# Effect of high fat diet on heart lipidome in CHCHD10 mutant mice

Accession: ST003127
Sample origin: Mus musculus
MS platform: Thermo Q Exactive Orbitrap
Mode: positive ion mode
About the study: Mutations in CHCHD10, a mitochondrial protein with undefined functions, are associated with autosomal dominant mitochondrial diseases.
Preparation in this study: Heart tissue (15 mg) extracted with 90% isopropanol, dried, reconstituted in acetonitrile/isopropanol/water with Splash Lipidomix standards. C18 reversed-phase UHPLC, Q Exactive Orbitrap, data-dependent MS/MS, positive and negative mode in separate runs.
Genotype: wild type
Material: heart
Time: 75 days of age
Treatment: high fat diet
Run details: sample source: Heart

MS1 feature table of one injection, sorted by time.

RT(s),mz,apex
1327,1047.812,3.1e5
1327,758.383,3.1e5
1327,713.528,3.0e5
1328,313.273,3.8e6
1328,753.428,1.3e6
1328,635.501,1.2e6
1328,682.634,8.0e5
1328,597.545,7.8e5
1328,828.648,4.1e5
1328,703.501,3.2e5
1328,774.673,3.1e5
1329,661.516,5.9e6
1329,623.561,4.4e6
1329,657.580,3.2e6
1329,563.539,1.9e6
1329,1054.805,1.5e6
1329,674.607,1.5e6
1329,730.520,9.6e5
1329,706.681,8.6e5
1329,679.563,8.5e5
1329,911.732,4.3e5
1329,897.715,3.6e5
1329,392.287,2.9e5
1331,697.573,2.8e6
1331,749.749,2.4e6
1331,581.551,2.2e6
1331,686.585,2.0e6
1331,735.733,1.6e6
1331,1059.759,6.7e5
1331,612.607,5.7e5
1331,537.523,5.4e5
1331,721.718,5.1e5
1331,894.694,4.4e5
1331,907.778,3.8e5
1332,365.305,7.2e5
1332,675.587,4.8e5
1332,830.662,4.1e5
1332,813.644,3.7e5
1333,654.639,1.4e6
1333,713.550,4.5e5
